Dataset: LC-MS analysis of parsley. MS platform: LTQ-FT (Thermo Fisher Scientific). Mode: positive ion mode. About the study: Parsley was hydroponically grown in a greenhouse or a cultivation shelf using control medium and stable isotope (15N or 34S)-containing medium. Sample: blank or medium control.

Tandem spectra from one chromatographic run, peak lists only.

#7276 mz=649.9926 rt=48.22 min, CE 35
Dominant:
428.5016 587.4974 613.3864 633.3765 641.0029
Major:
322.0944 381.0085 448.2262 456.1659 514.1923 593.4930 604.8162 631.4380

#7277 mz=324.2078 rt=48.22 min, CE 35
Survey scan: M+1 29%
Dominant:
268.1653
Trace:
212.1408 288.8439 306.2472

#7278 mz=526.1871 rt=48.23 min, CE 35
Dominant:
339.9200 480.8777 499.4450 504.7213 508.1142
Major:
335.0233 440.2275 462.9050 508.8294
Minor:
450.2714

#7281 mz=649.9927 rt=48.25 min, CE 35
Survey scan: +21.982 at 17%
Dominant:
413.4051 594.3596 631.1400 632.7390

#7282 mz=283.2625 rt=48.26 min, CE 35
Dominant:
265.1160
Major:
247.3078
Minor:
95.0231 107.1456 108.9923 120.8514 123.0959 135.1260 137.1716 149.0694 151.1879 155.0032 165.0540 169.0985 205.2205 241.1931 255.0508 266.2587
Trace:
139.0441 177.2149 191.1430 237.0322

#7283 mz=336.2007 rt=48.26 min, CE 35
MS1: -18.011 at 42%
Dominant:
123.0364 300.9356 318.2432 319.0710
Major:
114.9854 168.9657 200.8804 251.2059 290.9923
Minor:
100.9849 109.0445 138.9478 141.0143 150.0598 155.1223 260.3031 261.0746 262.2408 269.7332 271.7050 286.9745 290.1591

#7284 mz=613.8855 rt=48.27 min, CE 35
Dominant:
579.2078
Major:
283.8057 572.9014 595.4072
Minor:
538.1393

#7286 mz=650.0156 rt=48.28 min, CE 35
Dominant:
583.3227 613.5551 631.9258 633.2636
Major:
329.1073 489.0493 593.9379 611.8828
Minor:
223.0848 605.0693

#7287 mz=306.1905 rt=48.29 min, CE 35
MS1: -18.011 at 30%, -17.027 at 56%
Dominant:
288.9901
Major:
260.0422 287.9363
Minor:
169.2128 185.1135 243.2847 252.8075 257.1357 260.9736 264.0436 264.9906 271.0037 274.2954 274.9599 290.2827
Trace:
98.9993 114.8562 165.1032 175.0027 196.1646 246.1941 275.8363

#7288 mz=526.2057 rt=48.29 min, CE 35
Dominant:
463.1075 508.2053
Major:
198.2095 245.1516 403.8973 433.9432 490.0470
Minor:
366.3378 423.6640 424.6750 453.8856 480.0281 482.4981 510.0338

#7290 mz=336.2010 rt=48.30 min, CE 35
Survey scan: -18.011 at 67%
Dominant:
122.9562 290.7155
Major:
114.9364 169.0893 300.3098 301.0237
Minor:
96.8682 100.9721 142.9921 149.0455 155.1029 157.0797 196.9835 201.0951 212.7526 226.9843 249.0757 260.8123 273.1428 292.1010 292.9616 295.1459

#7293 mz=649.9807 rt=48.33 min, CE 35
Dominant:
401.0917 436.3741 506.2278 539.6600 560.8812 605.4478 606.7115 614.2599 632.0950
Major:
449.0316 517.2096 531.9777 615.3082 632.9641

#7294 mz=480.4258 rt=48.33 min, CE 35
Dominant:
433.9504 462.2746 471.4290
Major:
169.0647 210.7538 223.0620 225.1939 337.1610 392.4269 427.0441 443.9243 465.0439 468.1117
Minor:
146.8440 263.1723 353.4114 420.0248 421.0748 423.3083 435.2373 439.2727 445.2631

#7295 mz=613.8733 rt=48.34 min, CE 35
Dominant:
576.2764
Major:
357.1400 439.2787 457.2223 605.6044
Minor:
367.8970 392.3751 527.4653 552.3743 568.7130 585.7142 593.2195 594.0529 595.4339

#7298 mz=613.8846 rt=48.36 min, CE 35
Dominant:
517.2892 595.7951
Major:
290.7863 315.1881 408.1470 569.7274 576.1059
Minor:
307.3400 357.0153 567.5927

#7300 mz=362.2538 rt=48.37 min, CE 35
Dominant:
326.1932 344.0945
Minor:
308.0403 316.8131 345.1443
Trace:
165.1238 192.8623 227.0722 247.9598 277.2326 284.2650 291.3467 303.1768 313.1359 330.8535 334.2913 337.8530

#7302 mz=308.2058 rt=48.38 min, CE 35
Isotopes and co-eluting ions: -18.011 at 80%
Dominant:
262.1727 266.9143
Major:
245.0547 263.1199 265.9376 292.2825
Minor:
100.9743 112.8872 160.9532 173.2048 174.2147 178.8706 195.9564 200.1241 233.2070 235.2563 236.0019 264.1660 271.0204 273.1110 281.0710 291.2874

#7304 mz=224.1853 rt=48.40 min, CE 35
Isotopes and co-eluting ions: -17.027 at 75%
Dominant:
182.8606 206.9863
Minor:
208.0350
Trace:
164.9973 178.0690 179.9451 200.8905 210.0241 212.1865

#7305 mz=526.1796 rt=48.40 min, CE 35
Dominant:
508.3089
Major:
444.0666 467.0848
Minor:
263.0125 319.3848 359.2139 420.8943 438.1115 460.7458 478.2695 491.1832 508.9633 510.5621

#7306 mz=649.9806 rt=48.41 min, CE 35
Dominant:
518.1760 593.5066 603.8130
Major:
501.2391 511.9650 523.1970 574.4691 624.7365
Minor:
595.3868 614.1020

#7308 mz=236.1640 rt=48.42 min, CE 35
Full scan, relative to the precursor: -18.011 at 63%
Dominant:
166.0262
Minor:
151.0689
Trace:
180.1015 194.9340 221.0322

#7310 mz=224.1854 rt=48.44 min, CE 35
Dominant:
182.8460 206.9981
Minor:
208.0748
Trace:
164.0244 164.8979 178.1177 180.0992 193.0155 200.9126 210.0099

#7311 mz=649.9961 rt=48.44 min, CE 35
Dominant:
641.7714
Major:
435.4382 552.3659 626.4472 632.3196 633.5408
Minor:
590.2542 631.1196

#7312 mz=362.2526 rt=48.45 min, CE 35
Dominant:
326.1629 344.0695
Minor:
280.9528 298.9688 321.0863 345.0540
Trace:
131.1142 138.9803 152.9624 163.0814 166.9711 246.2475 256.0526 263.2684 274.2014 277.8256 307.3412 308.1633 312.9559 318.8324 326.9403 331.3128

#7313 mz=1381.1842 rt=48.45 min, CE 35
Dominant:
1356.2699
Major:
1347.1687

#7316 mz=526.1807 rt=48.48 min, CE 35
Dominant:
507.9610
Major:
262.0084 415.3194 425.4678 451.4236 467.2905 478.8969 479.6968 480.9995 484.5466
Minor:
452.6539 470.6598 489.9840

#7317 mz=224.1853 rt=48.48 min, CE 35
Dominant:
182.9381 207.0998
Minor:
206.2089 208.0781
Trace:
177.9774

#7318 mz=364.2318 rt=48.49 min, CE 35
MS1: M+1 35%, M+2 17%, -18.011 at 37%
Dominant:
346.2972
Major:
114.9301 122.9809 169.0829 301.1387
Minor:
109.1470 125.0235 135.0826 142.8667 159.0282 203.1633 211.0268 214.9917 232.9350 251.0827 260.9112 266.9029 319.0943 320.6747 322.7999 328.2061 347.0978

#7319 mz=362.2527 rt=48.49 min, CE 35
Dominant:
326.2047 344.1721
Minor:
299.0517 345.1830
Trace:
156.8970 199.1865 223.0326 259.0391 281.2336 286.3446 308.1786 316.0001 317.1357 318.1577 319.8430 327.1486 330.8192 341.2997

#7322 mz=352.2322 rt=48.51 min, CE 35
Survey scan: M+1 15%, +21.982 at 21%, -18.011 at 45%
Dominant:
334.0533
Major:
112.9735 123.0320
Minor:
110.9692 131.0444 139.0147 164.9482 179.1442 219.9818 229.8463 231.0787 254.9808 257.2377 270.9526 276.1564 277.8065 280.2322 287.2002 307.1369 308.2020 311.2699 315.9605
